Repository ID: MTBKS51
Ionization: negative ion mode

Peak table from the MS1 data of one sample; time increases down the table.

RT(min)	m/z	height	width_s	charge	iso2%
18.33	334.790	2.3e1	5	-	-
18.33	178.981	1.0e1	7	-	-
18.33	421.768	7.1e0	4	-	-
18.33	559.691	6.1e0	4	-	-
18.34	671.649	1.4e1	8	-	-
18.34	646.653	1.1e1	5	-	-
18.34	100.935	1.1e1	9	-	-
18.34	180.904	8.1e0	4	-	-
18.35	162.893	1.5e1	3	-	-
18.35	215.867	1.1e1	5	-	-
18.35	190.874	1.0e1	5	-	-
18.36	217.865	4.9e1	5	-	-
18.36	554.699	1.5e1	8	-	-
18.36	586.751	7.1e0	2	-	-
18.37	105.937	1.1e1	5	-	-
18.37	215.878	6.1e0	5	-	-
18.37	505.717	5.3e0	6	-	-
18.37	114.947	5.1e0	10	-	-
18.38	145.883	1.2e1	7	-	-
18.38	129.887	9.6e0	5	-	-
18.38	531.725	8.1e0	5	-	-
18.38	451.780	6.1e0	3	-	-
18.38	615.694	2.2e1	4	-	-
18.38	160.895	1.2e1	11	-	-
18.38	118.995	7.1e0	4	-	-
18.38	454.765	6.1e0	5	-	-
18.39	103.921	2.3e1	12	-	-
18.39	611.682	8.1e0	6	-	-
18.41	346.786	5.1e0	4	-	-
18.42	262.861	3.0e1	9	-	-
18.42	290.797	8.1e0	4	-	-
18.42	296.855	3.1e0	5	-	-
18.43	116.929	1.8e1	31	-	-
18.44	101.937	7.0e0	3	-	-
18.44	788.580	4.1e0	4	-	-
18.44	580.708	4.1e0	4	-	-
18.44	137.009	5.5e1	35	-	-
18.44	305.855	1.0e1	5	-	-
18.44	156.898	1.0e1	5	-	-
18.45	178.980	1.1e1	4	-	-
18.45	496.719	1.0e1	5	-	-
18.45	215.870	9.4e0	4	-	-
18.45	130.892	6.4e0	4	-	-
18.45	319.792	6.1e0	2	-	-
18.45	269.828	5.1e0	3	-	-
18.46	307.860	4.0e1	7	-	-
18.46	162.893	1.8e1	6	-	-
18.46	570.696	1.5e1	5	-	-
18.46	455.791	7.1e0	7	-	-
18.46	132.872	5.1e0	2	-	-
18.47	352.854	2.4e1	2	-	-
18.47	100.932	9.1e0	3	-	-
18.47	105.936	7.7e0	6	-	-
18.48	379.793	1.4e1	4	1	-
18.49	599.711	9.1e0	4	-	-
18.49	411.764	5.1e0	4	-	-
18.49	158.895	6.1e0	5	-	-
18.50	217.857	3.4e1	4	-	-
18.50	160.890	1.2e1	8	-	-
18.50	190.873	9.4e0	4	-	-
18.50	158.939	5.1e0	3	-	-
18.50	535.722	5.1e0	4	-	-
18.50	520.725	3.0e0	5	-	-
18.52	190.930	4.6e1	5	-	-
18.52	644.590	3.0e0	5	-	-
18.53	216.873	3.0e0	4	-	-
18.54	183.016	2.0e1	18	-	-
18.54	100.936	7.0e0	3	-	-
18.55	261.860	8.8e0	3	-	-
18.55	104.929	5.7e0	5	-	-
18.55	118.991	1.0e1	2	-	-
18.55	180.906	7.1e0	4	-	-
18.55	611.685	6.1e0	4	-	-
18.55	375.776	6.1e0	5	-	-
18.56	352.855	1.7e1	4	-	-
18.56	105.934	1.1e1	6	-	-
18.56	612.671	4.6e0	5	-	-
18.56	346.789	4.1e0	5	-	-
18.57	159.894	1.2e1	8	-	-
18.57	554.715	6.1e0	4	-	-
18.57	478.723	6.1e0	4	-	-
18.58	388.790	8.1e0	4	-	-
18.59	190.927	4.8e1	8	-	-
18.59	152.900	1.8e1	8	-	-
18.59	332.801	5.1e0	4	-	-
18.60	336.863	1.2e1	3	-	-
18.60	525.706	8.1e0	6	-	-
18.60	158.891	8.1e0	8	-	-
18.60	272.867	5.1e0	3	-	-
18.60	502.741	6.1e0	3	-	-
18.60	427.780	4.3e0	5	-	-
18.61	267.836	7.1e0	4	-	-
18.61	264.862	6.1e0	5	-	-
18.61	447.764	3.0e0	4	-	-
18.61	180.836	3.0e0	5	-	-
18.62	263.865	2.7e1	8	-	-
18.62	529.702	6.1e0	2	-	-
18.62	435.701	4.1e0	7	-	-
18.62	601.734	4.1e0	4	-	-
18.62	104.930	3.0e0	5	-	-
